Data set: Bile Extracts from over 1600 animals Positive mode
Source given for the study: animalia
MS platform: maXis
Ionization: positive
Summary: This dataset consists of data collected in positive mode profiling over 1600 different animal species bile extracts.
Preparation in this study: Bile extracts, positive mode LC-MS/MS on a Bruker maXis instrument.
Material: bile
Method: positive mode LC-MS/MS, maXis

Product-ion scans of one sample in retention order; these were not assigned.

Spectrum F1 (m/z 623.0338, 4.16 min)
125.9908, 532 / 289.9421, 741 / 331.9518, 1112 / 351.9586, 789 / 353.9554, 557 /
373.9655, 525 / 393.9708, 2295 / 413.9775, 1477 / 415.9715, 1408 / 455.9872, 2100 /
457.9845, 672 / 475.9917, 2179 / 477.9896, 4316 / 478.9902, 511 / 540.0062, 9999 /
541.0076, 1232 / 558.0176, 3567 / 623.0328, 9510

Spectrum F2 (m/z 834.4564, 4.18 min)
397.3069, 986 / 415.3187, 9999 / 416.3220, 2580 / 433.3278, 9804 / 434.3326, 3310 /
451.3425, 2566 / 469.3493, 5292 / 470.3565, 1622 / 473.3221, 2783 / 486.3752, 1653 /
491.3306, 3850 / 492.3373, 1157 / 495.2714, 1317 / 513.2896, 1887 / 531.2966, 1189 /
549.3071, 1140 / 566.3364, 2085 / 571.2921, 2036

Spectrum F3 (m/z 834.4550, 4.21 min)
397.3083, 1051 / 415.3192, 9555 / 416.3222, 2627 / 433.3289, 9999 / 434.3336, 2861 /
451.3395, 2566 / 469.3516, 4719 / 470.3535, 1142 / 473.3229, 2522 / 486.3745, 1681 /
491.3351, 3750 / 492.3337, 1161 / 495.2758, 972 / 513.2900, 1907 / 531.2978, 1088 /
549.3073, 1333 / 566.3344, 2087 / 571.2861, 1525

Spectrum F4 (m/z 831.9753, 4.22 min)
415.3181, 8310 / 416.3220, 2391 / 433.3299, 9999 / 434.3324, 2610 / 451.3401, 2373 /
452.3450, 841 / 469.3517, 5185 / 470.3534, 1793 / 473.3218, 2063 / 486.3782, 2031 /
487.3790, 822 / 491.3323, 2937 / 495.2775, 1241 / 513.2879, 1737 / 531.3018, 1056 /
549.3065, 1374 / 566.3360, 2008 / 571.2917, 1369

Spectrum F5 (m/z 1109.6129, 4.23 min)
415.3188, 5668 / 433.3291, 9999 / 434.3329, 2820 / 451.3394, 4738 / 469.3526, 6249 /
486.3753, 2878 / 513.2886, 3759 / 531.2941, 2551 / 549.3098, 3471 / 566.3360, 9569 /
567.3378, 2881 / 571.2920, 3493 / 937.7016, 6176 / 938.7048, 3364 / 1017.6572, 8769 /
1018.6661, 5629 / 1019.6639, 2780 / 1039.6394, 3796

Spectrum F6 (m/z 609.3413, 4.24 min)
159.1019, 472 / 201.1586, 448 / 213.1607, 721 / 215.1800, 626 / 253.1948, 1676 /
254.1881, 484 / 255.2090, 771 / 281.2267, 648 / 361.2815, 513 / 379.2985, 1517 /
380.3031, 470 / 397.3051, 3391 / 398.3128, 1172 / 415.3177, 9999 / 416.3193, 3230 /
417.3285, 541 / 433.3286, 3325 / 434.3359, 1501

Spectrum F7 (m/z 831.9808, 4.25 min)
397.3058, 1188 / 415.3197, 8593 / 416.3217, 2627 / 433.3296, 9999 / 434.3324, 2881 /
451.3404, 2741 / 469.3503, 4355 / 470.3537, 1658 / 473.3217, 2619 / 486.3773, 1900 /
491.3319, 3452 / 492.3378, 878 / 495.2790, 1088 / 513.2891, 1887 / 549.3081, 1074 /
566.3340, 1911 / 567.3384, 785 / 571.2905, 1501

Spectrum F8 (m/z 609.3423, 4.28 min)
131.0713, 403 / 159.0983, 600 / 171.1193, 355 / 189.1638, 400 / 215.1753, 356 /
227.1797, 306 / 251.1819, 304 / 253.1932, 2026 / 254.1953, 348 / 281.2228, 519 /
361.2881, 433 / 379.2970, 594 / 397.3073, 3664 / 398.3110, 899 / 415.3189, 9999 /
416.3208, 2566 / 433.3303, 2932 / 434.3364, 972

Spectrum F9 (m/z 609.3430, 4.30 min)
159.1049, 719 / 175.1492, 404 / 184.0705, 662 / 227.1806, 450 / 253.1964, 2003 /
254.1911, 416 / 255.2026, 464 / 281.2255, 732 / 361.2848, 501 / 367.2976, 494 /
379.2993, 974 / 397.3091, 3527 / 398.3129, 902 / 415.3202, 9999 / 416.3205, 2514 /
417.3256, 385 / 433.3283, 2580 / 434.3320, 929

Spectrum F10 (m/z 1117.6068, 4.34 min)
415.3190, 2551 / 433.3296, 4265 / 434.3335, 1567 / 451.3363, 1606 / 469.3485, 4216 /
473.3201, 1859 / 486.3780, 4057 / 487.3846, 1651 / 491.3341, 1639 / 549.3089, 1999 /
566.3340, 9999 / 567.3355, 3723 / 568.3362, 1382 / 571.2893, 3044 / 937.7085, 1459 /
1017.6569, 2486 / 1018.6669, 1644 / 1039.6428, 2329

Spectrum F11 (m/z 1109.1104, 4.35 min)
415.3184, 7289 / 433.3304, 9999 / 434.3341, 3872 / 451.3435, 4196 / 469.3506, 5761 /
486.3780, 2499 / 513.2889, 4228 / 531.3002, 2368 / 549.3138, 3491 / 566.3345, 8651 /
567.3373, 2522 / 571.2924, 4577 / 937.6972, 5683 / 938.7039, 3420 / 1017.6614, 8212 /
1018.6635, 4377 / 1039.6459, 4111 / 1040.6412, 3069

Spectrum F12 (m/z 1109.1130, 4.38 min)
415.3198, 5864 / 433.3299, 9999 / 434.3340, 2331 / 451.3419, 4140 / 469.3482, 5864 /
486.3779, 3061 / 491.3313, 1979 / 513.2894, 2724 / 531.3019, 1997 / 549.3047, 2910 /
566.3348, 7529 / 571.2910, 2754 / 937.6988, 4370 / 938.7031, 3213 / 1017.6558, 7084 /
1018.6568, 3811 / 1039.6404, 3064 / 1040.6473, 2088
